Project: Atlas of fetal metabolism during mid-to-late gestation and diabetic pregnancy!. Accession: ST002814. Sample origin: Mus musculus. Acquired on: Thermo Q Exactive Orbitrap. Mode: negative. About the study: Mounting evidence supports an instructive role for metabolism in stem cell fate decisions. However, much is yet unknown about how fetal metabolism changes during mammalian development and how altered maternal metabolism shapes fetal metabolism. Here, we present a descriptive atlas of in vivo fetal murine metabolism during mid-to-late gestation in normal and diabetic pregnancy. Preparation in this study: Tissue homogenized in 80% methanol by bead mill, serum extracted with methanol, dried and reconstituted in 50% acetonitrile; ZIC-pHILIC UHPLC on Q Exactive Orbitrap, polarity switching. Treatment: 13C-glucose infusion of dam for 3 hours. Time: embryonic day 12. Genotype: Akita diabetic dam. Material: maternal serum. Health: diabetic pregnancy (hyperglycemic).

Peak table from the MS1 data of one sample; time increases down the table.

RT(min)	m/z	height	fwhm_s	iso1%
4.37	221.0106	1.7e5	22	-
4.37	270.9741	1.7e5	32	-
4.37	188.0594	1.6e5	22	17
4.37	192.0660	1.5e5	22	-
4.37	259.0922	1.4e5	35	-
4.37	224.0208	8.7e4	23	-
4.37	241.1010	8.5e4	32	-
4.37	291.9947	6.9e4	22	-
4.37	295.1130	5.4e4	38	-
4.37	404.1287	5.3e4	32	-
4.37	133.0296	4.9e4	32	-
4.37	232.0859	3.6e4	19	-
4.37	273.9841	3.4e4	16	-
4.37	219.0969	3.3e4	22	-
4.37	199.0265	2.7e4	58	-
4.43	288.9845	3.6e5	29	10
4.43	89.0266	3.4e5	41	-
4.43	92.0087	2.3e5	16	-
4.43	130.1012	2.0e5	29	-
4.43	219.0758	1.2e5	26	-
4.43	287.0870	1.1e5	32	-
4.43	287.9884	9.0e4	29	-
4.43	110.0341	6.7e4	41	-
4.43	187.0232	6.1e4	29	-
4.43	187.1072	6.1e4	29	-
4.43	239.0384	6.0e4	32	-
4.43	191.0696	4.9e4	19	-
4.43	269.9777	4.9e4	29	-
4.43	211.0070	4.2e4	26	-
4.43	130.0668	3.7e4	45	-
4.43	315.1178	3.5e4	32	-
4.43	409.1116	3.2e4	26	-
4.43	94.9889	3.1e4	206	-
4.43	117.0350	2.5e4	35	-
4.43	243.0858	2.1e4	48	-
4.48	92.0560	2.8e5	13	-
4.48	226.0817	2.5e5	32	12
4.48	130.1245	2.1e5	13	-
4.48	170.9952	2.0e5	156	-
4.48	90.0346	1.3e5	32	-
4.48	130.0897	1.1e5	41	-
4.48	337.0741	6.8e4	54	-
4.48	279.1546	6.3e4	16	-
4.48	194.0441	6.1e4	19	-
4.48	192.9964	6.1e4	29	-
4.48	279.0375	6.0e4	19	-
4.48	261.1077	5.3e4	35	-
4.48	223.0378	5.1e4	26	-
4.48	93.0160	4.7e4	252	-
4.48	338.0773	4.5e4	48	-
4.48	78.9938	4.4e4	26	-
4.48	173.0913	4.3e4	26	-
4.48	276.0898	4.3e4	44	-
4.48	185.0550	3.8e4	38	-
4.48	184.0364	3.5e4	19	-
4.48	142.9943	3.4e4	28	-
4.48	343.0612	3.3e4	16	-
4.48	154.0492	3.0e4	38	-
4.48	263.0870	2.6e4	13	-
4.48	250.1434	2.1e4	123	-
4.53	230.1130	2.3e5	26	11
4.53	172.9561	2.0e5	32	-
4.53	207.0758	1.7e5	22	-
4.53	74.0231	1.1e5	48	-
4.53	192.0318	1.1e5	29	-
4.53	181.0159	1.0e5	19	-
4.53	115.0019	9.2e4	133	-
4.53	218.0654	9.0e4	48	-
4.53	184.0597	8.6e4	145	-
4.53	243.1223	8.0e4	26	-
4.53	304.0510	7.4e4	19	-
4.53	374.1550	7.3e4	19	-
4.53	131.0825	7.2e4	35	-
4.53	339.0482	6.7e4	13	-
4.53	307.1130	5.6e4	45	-
4.53	170.0999	4.8e4	38	-
4.53	324.1647	4.7e4	16	-
4.53	142.0854	4.7e4	29	-
4.53	162.0212	4.7e4	35	-
4.53	154.9455	4.4e4	19	-
4.53	144.0436	4.2e4	16	-
4.53	170.0781	4.2e4	19	-
4.53	96.0074	3.4e4	136	-
4.53	234.0967	3.4e4	25	-
4.53	236.0583	3.2e4	32	-
4.53	353.0317	3.1e4	16	-
4.53	182.9768	3.1e4	82	-
4.53	166.0599	2.5e4	44	-
4.53	183.1009	2.4e4	47	-
4.58	89.0332	5.0e5	25	-
4.58	89.0179	2.3e5	41	-
4.58	158.1168	1.9e5	28	-
4.58	130.0456	1.8e5	16	-
4.58	336.0707	1.7e5	54	-
4.58	159.0281	1.2e5	22	-
4.58	270.1005	9.4e4	25	-
4.58	197.0205	7.6e4	22	-
4.58	130.1049	7.5e4	29	-
4.58	231.0971	7.5e4	41	-
4.58	213.1116	7.3e4	29	-
4.58	151.0053	7.0e4	13	-
4.58	130.0645	7.0e4	19	-
4.58	130.0958	6.7e4	19	-
4.58	248.0762	6.4e4	19	-
4.58	145.0124	5.2e4	38	-
4.58	242.1018	5.1e4	48	-
4.58	217.0509	4.9e4	22	-
4.58	154.0603	4.2e4	16	-
4.58	328.1133	3.3e4	28	-
4.58	277.1027	2.9e4	16	-
4.58	310.1281	2.6e4	48	-
4.58	227.0910	2.3e4	25	-
4.64	89.0455	4.4e5	16	11
4.64	159.0757	2.4e5	16	-
4.64	160.0961	2.3e5	28	-
4.64	149.0436	1.5e5	19	-
4.64	130.0814	1.1e5	19	-
4.64	237.1077	1.1e5	19	-
4.64	92.0567	8.7e4	13	-
4.64	348.0892	8.3e4	29	-
4.64	305.0974	8.2e4	29	-
4.64	258.9196	6.3e4	155	-
4.64	169.0159	4.0e4	13	-
4.64	220.1174	3.7e4	28	-
4.64	411.1248	3.6e4	28	-
4.64	131.0436	3.3e4	25	-
4.64	260.1236	2.9e4	22	-
4.64	378.1498	2.8e4	22	-
4.64	376.1342	2.6e4	26	-
4.64	102.9858	2.5e4	16	-
4.64	245.1127	2.0e4	25	-
4.69	306.0563	2.6e5	22	10
4.69	202.1068	2.4e5	35	-
4.69	264.1075	1.9e5	28	14
4.69	130.1256	1.7e5	16	-
4.69	130.0803	1.5e5	28	-
4.69	218.0847	7.5e4	28	-
4.69	308.0716	7.4e4	32	-
4.69	144.9737	7.3e4	57	-
4.69	220.0913	5.3e4	35	-
4.69	211.0553	4.5e4	25	-
4.69	219.0881	4.5e4	28	-
4.69	312.1026	3.8e4	28	-
4.69	165.0304	2.9e4	25	-
4.69	324.1031	2.8e4	13	-
4.69	137.0258	2.5e4	129	-
4.69	286.0896	2.5e4	22	-
4.69	235.0743	2.3e4	19	-
4.69	155.0001	1.9e4	16	-
4.69	148.0057	1.9e4	19	-
4.69	994.4353	1.9e4	22	-
4.74	217.0813	2.5e5	32	-
4.74	130.0691	2.2e5	29	-
4.74	300.1033	1.3e5	22	-
4.74	259.0670	1.1e5	19	-
4.74	181.0351	7.8e4	32	-
4.74	311.0716	6.9e4	19	-
4.74	130.0740	6.7e4	25	-
4.74	356.0928	5.2e4	19	-
4.74	293.1089	4.8e4	19	-
4.74	200.1025	4.6e4	25	-
4.74	244.0306	4.4e4	19	-
4.74	285.0922	4.3e4	34	-
4.74	150.0155	4.1e4	16	-
4.74	298.0876	4.0e4	19	-
4.74	283.1319	3.6e4	28	-
4.74	130.0977	3.2e4	16	-
4.74	296.2578	1.8e4	19	-
4.74	160.9476	1.6e4	22	-
4.74	114.9563	1.6e4	44	-
4.79	130.0455	1.9e5	16	-
4.79	280.0768	6.8e4	19	-
4.79	124.9823	5.3e4	16	-
4.79	373.0900	5.0e4	22	-
4.79	101.9791	4.8e4	22	-
4.79	251.0305	4.4e4	22	-
4.79	200.0509	3.7e4	12	-
4.79	316.1148	3.6e4	44	-
4.79	294.0926	3.2e4	16	-
4.79	368.0926	2.2e4	16	-
4.79	269.2472	1.6e4	22	-
4.85	273.0750	2.1e5	28	-
4.85	179.0656	1.5e5	19	-
4.85	311.1080	1.2e5	25	-
4.85	310.0951	1.1e5	35	25
4.85	300.1183	7.9e4	25	-
4.85	236.0509	5.4e4	22	-
4.85	241.1067	5.0e4	38	-
4.85	123.9870	4.7e4	22	-
4.85	339.9253	4.1e4	25	-
4.85	205.0812	3.8e4	19	-
4.85	147.9934	3.0e4	19	-
4.85	339.0121	2.3e4	13	-
4.85	370.1083	2.2e4	25	-
4.85	185.1531	1.8e4	16	-
4.90	201.1116	3.1e5	35	13
4.90	188.0346	7.0e4	22	-
4.90	182.9691	6.7e4	139	-
4.90	248.1125	5.9e4	38	-
4.90	233.0198	5.8e4	19	-
